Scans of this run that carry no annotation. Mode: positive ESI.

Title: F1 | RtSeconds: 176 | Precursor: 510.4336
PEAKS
peak(85.101, 0.023)
peak(88.114, 0.066)
peak(89.059, 0.056)
peak(104.108, 0.193)
peak(124.998, 0.049)
peak(133.085, 0.083)
peak(184.074, 0.485)
peak(221.139, 0.045)
peak(283.176, 0.220)
peak(297.185, 0.046)
peak(299.295, 0.024)
peak(492.337, 0.091)
peak(492.360, 0.090)
peak(493.405, 0.561)
peak(510.436, 1.000)
$$$$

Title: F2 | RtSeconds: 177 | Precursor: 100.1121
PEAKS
peak(55.058, 1.000)
peak(83.088, 0.815)
peak(100.114, 0.919)
$$$$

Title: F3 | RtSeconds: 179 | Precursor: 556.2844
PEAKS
peak(133.086, 0.200)
peak(159.080, 0.190)
peak(223.063, 0.239)
peak(225.059, 0.123)
peak(267.002, 0.134)
peak(268.996, 0.146)
peak(281.052, 0.148)
peak(283.052, 0.170)
peak(355.075, 0.292)
peak(356.070, 0.189)
peak(357.067, 0.609)
peak(371.099, 0.457)
peak(371.230, 0.711)
peak(372.103, 0.307)
peak(373.098, 0.910)
peak(539.147, 0.209)
peak(539.255, 1.000)
peak(539.424, 0.117)
$$$$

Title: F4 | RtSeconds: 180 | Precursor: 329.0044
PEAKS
peak(98.985, 0.928)
peak(165.038, 0.096)
peak(174.993, 0.252)
peak(176.988, 0.140)
peak(251.005, 0.428)
peak(252.993, 0.590)
peak(284.290, 0.076)
peak(311.203, 0.053)
peak(329.007, 1.000)
$$$$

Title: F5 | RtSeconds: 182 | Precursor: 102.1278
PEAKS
peak(58.067, 0.021)
peak(60.047, 0.498)
peak(60.084, 0.318)
peak(102.129, 1.000)
$$$$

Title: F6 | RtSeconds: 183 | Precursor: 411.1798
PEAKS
peak(133.064, 0.129)
peak(329.242, 0.341)
peak(329.273, 0.095)
peak(351.309, 1.000)
peak(411.179, 0.392)
$$$$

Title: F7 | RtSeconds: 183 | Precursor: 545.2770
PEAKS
peak(165.034, 0.064)
peak(183.042, 0.159)
peak(229.002, 0.366)
peak(379.111, 0.134)
peak(435.170, 1.000)
peak(485.104, 0.043)
peak(485.223, 0.075)
peak(545.282, 0.750)
$$$$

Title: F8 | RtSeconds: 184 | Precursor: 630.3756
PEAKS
peak(100.113, 0.160)
peak(119.085, 0.081)
peak(263.125, 0.031)
peak(397.200, 0.063)
peak(411.177, 0.040)
peak(531.272, 0.512)
peak(630.377, 1.000)
$$$$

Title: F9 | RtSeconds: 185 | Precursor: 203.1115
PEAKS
peak(83.000, 0.865)
peak(101.009, 0.826)
peak(101.951, 0.040)
peak(143.056, 1.000)
peak(203.113, 0.493)
$$$$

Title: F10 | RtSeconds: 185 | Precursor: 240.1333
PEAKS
peak(73.033, 0.055)
peak(85.042, 0.369)
peak(97.040, 0.025)
peak(127.086, 0.614)
peak(164.077, 0.055)
peak(198.106, 0.108)
peak(240.136, 1.000)
$$$$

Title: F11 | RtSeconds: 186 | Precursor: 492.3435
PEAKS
peak(86.099, 0.007)
peak(100.114, 0.012)
peak(102.130, 0.016)
peak(124.998, 0.010)
peak(163.015, 0.025)
peak(184.064, 0.005)
peak(227.159, 0.006)
peak(251.046, 0.023)
peak(251.055, 0.008)
peak(307.111, 0.066)
peak(363.169, 0.113)
peak(367.278, 0.020)
peak(367.291, 0.009)
peak(411.092, 0.012)
peak(419.233, 0.098)
peak(433.267, 0.098)
peak(475.296, 0.112)
peak(492.344, 1.000)
$$$$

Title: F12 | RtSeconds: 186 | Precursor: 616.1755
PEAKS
peak(483.125, 0.006)
peak(496.192, 0.010)
peak(498.149, 0.014)
peak(498.277, 0.008)
peak(498.292, 0.006)
peak(557.163, 0.106)
peak(616.174, 1.000)
$$$$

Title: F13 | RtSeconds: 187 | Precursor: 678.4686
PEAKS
peak(184.073, 0.196)
peak(617.177, 0.027)
peak(617.198, 0.014)
peak(618.182, 0.236)
peak(678.466, 1.000)
$$$$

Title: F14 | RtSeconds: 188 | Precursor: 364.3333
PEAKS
peak(253.253, 0.063)
peak(254.257, 0.046)
peak(255.258, 0.090)
peak(323.224, 0.115)
peak(327.290, 0.088)
peak(328.292, 0.049)
peak(329.294, 1.000)
peak(347.306, 0.577)
peak(364.332, 0.131)
$$$$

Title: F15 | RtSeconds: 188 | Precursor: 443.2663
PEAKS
peak(309.210, 0.242)
peak(323.226, 1.000)
peak(383.245, 0.252)
peak(443.266, 0.287)
$$$$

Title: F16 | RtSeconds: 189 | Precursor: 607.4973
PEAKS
peak(323.225, 1.000)
peak(607.494, 0.833)
$$$$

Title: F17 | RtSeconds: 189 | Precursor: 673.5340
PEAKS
peak(329.243, 1.000)
peak(367.281, 0.188)
peak(389.264, 0.056)
peak(613.501, 0.050)
peak(673.532, 0.709)
$$$$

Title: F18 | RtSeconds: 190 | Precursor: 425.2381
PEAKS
peak(80.949, 0.318)
peak(195.100, 0.030)
peak(239.152, 0.099)
peak(307.249, 0.019)
peak(323.232, 0.044)
peak(324.229, 0.144)
peak(327.277, 0.029)
peak(367.282, 0.467)
peak(407.262, 0.022)
peak(425.238, 1.000)
$$$$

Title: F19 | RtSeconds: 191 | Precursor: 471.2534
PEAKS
peak(127.016, 0.009)
peak(323.232, 0.030)
peak(327.287, 0.028)
peak(328.292, 0.167)
peak(411.299, 0.009)
peak(413.269, 0.027)
peak(435.280, 0.007)
peak(436.291, 0.126)
peak(454.299, 0.044)
peak(454.333, 0.007)
peak(471.255, 1.000)
$$$$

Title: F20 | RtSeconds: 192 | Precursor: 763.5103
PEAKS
peak(309.209, 0.115)
peak(365.238, 0.010)
peak(383.245, 0.072)
peak(401.255, 0.073)
peak(419.220, 0.046)
peak(419.257, 0.009)
peak(475.296, 0.028)
peak(616.172, 0.050)
peak(635.490, 0.102)
peak(653.475, 0.027)
peak(653.508, 0.116)
peak(690.470, 0.009)
peak(703.458, 0.040)
peak(704.370, 0.026)
peak(727.539, 0.216)
peak(761.071, 0.010)
peak(763.504, 1.000)
$$$$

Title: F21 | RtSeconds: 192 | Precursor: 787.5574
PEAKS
peak(309.210, 0.215)
peak(383.242, 0.071)
peak(443.263, 1.000)
peak(607.484, 0.049)
peak(635.498, 0.112)
peak(653.502, 0.115)
peak(667.511, 0.077)
peak(727.448, 0.043)
peak(727.540, 0.339)
peak(787.559, 0.980)
$$$$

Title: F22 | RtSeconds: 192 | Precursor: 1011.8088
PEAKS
peak(309.211, 0.042)
peak(667.517, 0.816)
peak(727.536, 0.101)
peak(1011.808, 1.000)
$$$$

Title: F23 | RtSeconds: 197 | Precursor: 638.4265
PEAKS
peak(59.063, 0.184)
peak(582.271, 0.018)
peak(621.309, 0.013)
peak(638.426, 1.000)
$$$$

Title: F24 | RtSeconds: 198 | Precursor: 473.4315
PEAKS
peak(59.063, 0.183)
peak(88.114, 0.511)
peak(353.233, 0.112)
peak(413.267, 1.000)
peak(414.271, 0.056)
peak(473.427, 0.359)
$$$$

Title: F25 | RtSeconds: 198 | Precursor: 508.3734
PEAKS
peak(88.114, 0.571)
peak(118.123, 0.068)
peak(237.163, 0.029)
peak(404.187, 0.038)
peak(508.372, 1.000)
$$$$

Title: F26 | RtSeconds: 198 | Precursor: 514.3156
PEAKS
peak(88.117, 0.020)
peak(100.114, 0.140)
peak(119.084, 0.027)
peak(119.091, 0.017)
peak(135.079, 0.023)
peak(181.082, 0.012)
peak(301.142, 0.052)
peak(327.201, 0.019)
peak(328.210, 0.019)
peak(329.223, 0.012)
peak(356.275, 0.016)
peak(413.258, 0.032)
peak(413.272, 0.022)
peak(415.217, 0.092)
peak(419.351, 0.012)
peak(454.229, 0.014)
peak(497.394, 0.038)
peak(514.314, 1.000)
$$$$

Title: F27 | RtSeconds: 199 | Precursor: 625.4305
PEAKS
peak(104.113, 0.014)
peak(219.178, 0.008)
peak(223.054, 0.011)
peak(279.107, 0.025)
peak(335.179, 0.028)
peak(459.217, 0.008)
peak(481.205, 0.017)
peak(505.187, 0.013)
peak(509.154, 0.013)
peak(509.197, 0.009)
peak(521.202, 0.028)
peak(521.232, 0.022)
peak(562.218, 0.014)
peak(562.402, 0.014)
peak(563.201, 0.009)
peak(565.155, 0.018)
peak(565.240, 0.187)
peak(625.430, 1.000)
$$$$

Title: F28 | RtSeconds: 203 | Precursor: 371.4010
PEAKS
peak(59.062, 0.127)
peak(88.113, 1.000)
peak(102.090, 0.050)
peak(102.126, 0.050)
peak(129.053, 0.068)
peak(284.200, 0.065)
peak(354.337, 0.072)
peak(355.071, 0.041)
peak(371.397, 0.273)
$$$$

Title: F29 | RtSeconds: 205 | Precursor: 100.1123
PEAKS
peak(55.058, 1.000)
peak(58.069, 0.041)
peak(83.087, 0.728)
peak(100.114, 0.776)
$$$$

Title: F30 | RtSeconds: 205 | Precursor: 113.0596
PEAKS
peak(71.018, 0.326)
peak(71.940, 0.109)
peak(95.056, 0.168)
peak(95.084, 0.042)
peak(113.060, 1.000)
$$$$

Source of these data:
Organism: Rattus norvegicus
Sample: method: RP LC-QTOF; material: plasma; time: 126 week of age; strain: high capacity runner (HCR); sex: Male; treatment: untrained control
Title: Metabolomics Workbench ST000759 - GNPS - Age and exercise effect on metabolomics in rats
